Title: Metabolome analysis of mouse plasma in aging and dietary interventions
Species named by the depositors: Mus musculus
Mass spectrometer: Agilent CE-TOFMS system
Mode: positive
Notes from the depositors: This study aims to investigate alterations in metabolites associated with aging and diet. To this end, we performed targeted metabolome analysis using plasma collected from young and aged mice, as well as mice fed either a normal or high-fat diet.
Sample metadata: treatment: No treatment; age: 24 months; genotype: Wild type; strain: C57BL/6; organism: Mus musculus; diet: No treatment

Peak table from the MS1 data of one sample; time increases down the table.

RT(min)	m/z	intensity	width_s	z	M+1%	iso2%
11.67	297.239	2.7e3	13	-	-	-
11.68	66.903	3.3e3	6	-	-	-
11.69	65.796	1.3e4	7	-	-	-
11.69	153.035	6.3e3	9	-	-	-
11.69	135.027	3.3e3	31	-	-	-
11.71	66.253	7.9e3	9	-	-	-
11.71	68.020	4.1e3	15	-	-	-
11.72	107.073	3.9e3	9	-	-	-
11.75	151.095	4.3e3	131	-	-	-
11.75	64.016	3.2e3	33	-	-	-
11.77	191.141	3.8e3	5	-	-	-
11.78	93.053	3.1e3	12	-	-	-
11.79	68.998	5.3e3	19	-	-	-
11.82	66.160	1.3e4	5	-	-	-
11.82	67.219	3.0e3	5	-	-	-
11.84	65.944	1.0e4	3	-	-	-
11.88	66.181	1.3e4	6	-	-	-
11.91	68.019	4.0e3	7	-	-	-
11.96	66.230	8.2e3	7	-	-	-
11.96	93.049	3.4e3	10	-	-	-
11.97	66.837	3.5e3	4	-	-	-
11.98	66.286	7.5e3	3	-	-	-
11.98	66.343	6.4e3	7	-	-	-
12.00	66.160	1.3e4	8	-	-	-
12.00	67.025	3.4e3	5	-	-	-
12.02	425.220	6.8e3	5	-	-	-
12.05	55.037	1.0e4	5	-	-	-
12.05	97.171	5.5e3	77	-	-	-
12.05	97.212	3.7e3	8	-	-	-
12.05	83.149	3.0e3	23	-	-	-
12.05	457.346	2.6e3	5	-	-	-
12.07	75.081	6.0e3	578	-	-	-
12.09	425.213	6.8e3	27	-	-	-
12.11	66.465	5.4e3	5	-	-	-
12.11	107.069	4.2e3	25	-	-	-
12.12	66.029	8.7e3	10	-	-	-
12.14	116.996	5.0e3	5	-	-	-
12.16	66.262	7.7e3	5	-	-	-
12.17	135.023	3.2e3	10	-	-	-
12.19	66.568	4.9e3	4	-	-	-
12.19	87.079	2.6e3	42	-	-	-
12.20	66.408	6.0e3	6	-	-	-
12.21	116.986	4.6e3	7	-	-	-
12.21	66.747	3.9e3	5	-	-	-
12.21	135.027	2.8e3	19	-	-	-
12.22	93.053	3.5e3	17	-	-	-
12.24	297.239	3.0e3	32	-	-	-
12.25	377.330	3.2e3	71	-	-	-
12.26	66.160	1.3e4	18	-	-	-
12.26	457.353	3.1e3	92	-	-	-
12.29	55.037	1.0e4	9	-	-	-
12.30	64.019	3.1e3	11	-	-	-
12.31	84.959	2.9e3	5	-	-	-
12.31	164.984	2.6e3	42	-	-	-
12.31	165.014	2.6e3	24	-	-	-
12.32	162.991	6.0e3	87	-	-	-
12.32	165.063	5.5e3	85	-	-	-
12.32	84.961	3.0e3	86	-	-	-
12.35	66.024	9.1e3	9	-	-	-
12.35	67.201	3.3e3	5	-	-	-
12.36	425.220	6.8e3	6	-	-	-
12.37	66.333	6.9e3	9	-	-	-
12.38	66.978	3.4e3	11	-	-	-
12.38	66.945	3.3e3	7	-	-	-
12.39	93.049	3.5e3	15	-	-	-
12.41	153.031	6.5e3	31	-	-	-
12.48	425.213	6.3e3	12	-	-	-
12.48	66.390	6.2e3	7	-	-	-
12.48	116.108	5.8e3	4	-	-	-
12.48	68.021	3.9e3	8	-	-	-
12.48	118.120	3.2e3	3	-	-	-
12.48	125.039	3.0e3	87	-	-	-
12.51	135.028	3.4e3	19	-	-	-
12.51	64.016	3.0e3	16	-	-	-
12.55	66.823	3.9e3	4	-	-	-
12.56	66.253	7.6e3	4	-	-	-
12.58	66.441	5.8e3	9	-	-	-
12.58	87.080	2.6e3	5	-	-	-
12.59	146.119	5.3e3	4	-	-	-
12.60	153.035	5.7e3	5	-	-	-
12.61	116.996	4.9e3	5	-	-	-
12.64	425.213	6.4e3	7	-	-	-
12.64	369.302	4.8e3	229	-	-	-
12.64	66.771	3.9e3	6	-	-	-
12.64	107.073	3.8e3	13	-	-	-
12.64	83.150	2.8e3	19	-	-	-
12.66	67.163	3.9e3	7	-	-	-
12.66	66.898	3.3e3	7	-	-	-
12.68	297.245	3.1e3	7	-	-	-
12.70	64.016	3.1e3	15	-	-	-
12.70	135.023	3.1e3	5	-	-	-
12.70	84.961	3.1e3	26	-	-	-
12.70	164.984	2.9e3	33	-	-	-
12.71	66.870	3.6e3	7	-	-	-
12.74	55.037	1.1e4	23	-	-	-
12.74	151.088	4.1e3	3	-	-	-
12.76	425.220	6.7e3	9	-	-	-
12.77	153.031	6.1e3	12	-	-	-
12.79	66.024	8.8e3	3	-	-	-
12.81	68.017	4.1e3	8	-	-	-
12.81	118.061	3.1e3	4	-	-	-
12.84	66.690	4.3e3	7	-	-	-
12.84	68.071	2.7e3	6	-	-	-
12.85	165.058	5.1e3	7	-	-	-
12.85	116.996	5.0e3	9	-	-	-
12.85	107.069	4.1e3	23	-	-	-
12.86	68.021	4.2e3	5	-	-	-
12.86	64.019	2.9e3	5	-	-	-
12.87	66.230	8.2e3	10	-	-	-
12.88	66.545	5.1e3	3	-	-	-
12.89	139.051	6.3e3	6	-	-	-
12.90	67.002	3.1e3	7	-	-	-
12.91	210.137	1.2e4	5	-	-	-
12.92	135.023	2.8e3	7	-	-	-
12.96	67.238	2.9e3	11	-	-	-
12.97	66.625	4.6e3	5	-	-	-
12.98	67.026	3.3e3	11	-	-	-
12.99	66.997	3.1e3	5	-	-	-
13.00	425.213	6.5e3	13	-	-	-
13.04	66.182	1.3e4	9	-	-	-
13.06	297.239	2.8e3	9	-	-	-
13.08	153.031	7.2e3	37	-	-	-
13.08	162.991	6.0e3	35	-	-	-
13.08	66.775	3.9e3	4	-	-	-
13.08	369.295	3.7e3	8	-	-	-
13.08	135.027	3.5e3	23	-	-	-
13.08	84.962	3.1e3	41	-	-	-
13.09	66.160	1.3e4	6	-	-	-
13.09	165.063	5.9e3	33	-	-	-
13.09	64.017	3.2e3	26	-	-	-
13.09	165.014	2.8e3	54	-	-	-
13.10	67.171	3.7e3	8	-	-	-
13.10	66.893	3.5e3	7	-	-	-
13.11	68.068	2.8e3	5	-	-	-
13.12	66.521	5.1e3	8	-	-	-
13.16	67.370	2.7e3	5	-	-	-
13.18	65.944	9.8e3	7	-	-	-
13.18	182.033	3.3e3	148	-	-	-
13.20	425.213	6.2e3	7	-	-	-
13.20	377.330	3.2e3	4	-	-	-
13.22	69.056	7.3e3	42	-	-	-
13.22	66.969	3.3e3	5	-	-	-
13.24	66.493	5.4e3	8	-	-	-
13.25	162.995	3.9e3	4	-	-	-
13.26	116.986	4.2e3	4	-	-	-
13.26	184.092	2.8e3	5	-	-	-
13.27	125.039	2.6e3	31	-	-	-
13.31	66.785	3.8e3	7	-	-	-
13.31	64.019	2.9e3	10	-	-	-
13.32	91.040	4.8e3	330	-	-	-
13.32	135.027	2.8e3	15	-	-	-
13.35	425.220	6.6e3	6	-	-	-
13.35	67.328	2.6e3	8	-	-	-
13.37	55.037	1.1e4	5	-	-	-
13.37	83.149	2.7e3	17	-	-	-
13.38	66.964	3.3e3	11	-	-	-
13.39	107.073	4.0e3	40	-	-	-
13.41	68.017	4.0e3	5	-	-	-
13.41	64.985	3.1e3	7	-	-	-
13.42	66.160	1.3e4	6	-	-	-
13.42	66.230	8.2e3	7	-	-	-
13.45	65.850	1.2e4	4	-	-	-
13.47	151.095	4.5e3	107	-	-	-
13.47	97.173	3.8e3	3	-	-	-
13.47	377.330	3.2e3	23	-	-	-
13.47	67.295	2.6e3	8	-	-	-
13.52	67.030	3.3e3	9	-	-	-
13.52	457.353	3.0e3	71	-	-	-
13.54	55.037	1.0e4	16	-	-	-
13.54	116.986	3.9e3	5	-	-	-
13.54	87.079	2.7e3	57	-	-	-
13.55	66.253	7.6e3	6	-	-	-
13.55	93.053	3.3e3	6	-	-	-
13.57	66.493	5.2e3	5	-	-	-
13.57	93.050	3.5e3	27	-	-	-
13.57	66.940	3.4e3	8	-	-	-
13.58	165.063	5.6e3	21	-	-	-
13.60	65.996	8.7e3	7	-	-	-
13.60	135.023	2.9e3	11	-	-	-
13.61	66.512	5.1e3	5	-	-	-
13.61	66.568	4.5e3	5	-	-	-
13.61	84.959	2.8e3	15	-	-	-
13.62	66.230	8.3e3	3	-	-	-
13.62	84.962	2.6e3	21	-	-	-
13.67	66.258	7.7e3	5	-	-	-
13.67	144.140	6.6e3	5	-	-	-
13.67	66.992	3.1e3	5	-	-	-
13.69	311.255	5.2e3	238	-	-	-
13.70	68.017	4.3e3	4	-	-	-
13.71	67.021	3.2e3	5	-	-	-
13.71	385.291	2.7e3	163	-	-	-
13.71	97.212	2.7e3	9	-	-	-
13.72	107.069	4.0e3	37	-	-	-
13.74	67.238	2.9e3	6	-	-	-
13.75	65.879	1.1e4	9	-	-	-
13.76	425.220	6.9e3	8	-	-	-
13.76	68.998	5.8e3	135	-	-	-
13.76	130.157	4.4e3	5	-	-	-
13.78	116.996	4.8e3	11	-	-	-
13.78	67.002	3.0e3	5	-	-	-
